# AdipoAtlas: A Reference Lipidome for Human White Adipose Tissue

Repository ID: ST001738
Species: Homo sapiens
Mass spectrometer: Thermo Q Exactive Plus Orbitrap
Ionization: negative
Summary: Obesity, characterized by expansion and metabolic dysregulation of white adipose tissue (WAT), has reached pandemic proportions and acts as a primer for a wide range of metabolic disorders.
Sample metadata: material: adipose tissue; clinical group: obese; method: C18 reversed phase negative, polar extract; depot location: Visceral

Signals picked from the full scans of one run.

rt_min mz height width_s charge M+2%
5.53 390.892 4.1e4 96 - -
5.53 358.260 4.1e4 10 - -
5.54 160.935 2.1e5 146 - -
5.54 300.902 1.1e5 150 - -
5.54 374.906 7.5e4 143 - -
5.54 156.981 5.8e4 141 - -
5.54 318.069 5.4e4 9 - -
5.55 102.957 2.4e5 176 - -
5.55 308.916 5.6e4 97 - -
5.56 164.927 2.7e5 210 - -
5.56 388.253 6.5e4 11 1 -
5.58 154.919 4.6e4 167 - -
5.58 322.904 7.9e4 142 - -
5.58 199.170 6.4e4 15 - -
5.59 254.917 1.4e5 155 - -
5.62 362.247 8.0e4 11 1 34
5.62 356.924 4.8e4 37 - -
5.63 372.275 4.2e5 11 - -
5.63 483.273 5.4e4 11 - -
5.63 170.944 4.5e4 150 - -
5.63 452.862 4.4e4 52 - -
5.64 442.894 5.9e4 98 - -
5.64 302.899 4.4e4 127 - -
5.64 430.928 4.4e4 45 - -
5.65 186.929 1.6e5 182 - -
5.65 373.279 9.3e4 11 - -
5.65 119.947 6.9e4 176 - -
5.65 332.922 5.1e4 137 - -
5.66 248.960 6.9e5 153 1 2
5.66 288.936 9.7e4 4 - -
5.66 582.881 9.3e4 100 - -
5.66 504.864 5.6e4 98 - -
5.66 424.911 5.0e4 150 - -
5.66 588.897 4.8e4 37 - -
5.66 530.866 4.5e4 183 - -
5.67 378.918 5.0e5 155 1 -
5.67 446.906 2.9e5 144 1 -
5.67 508.876 1.1e5 134 1 36
5.67 576.864 8.4e4 23 - -
5.67 226.963 8.0e4 154 - -
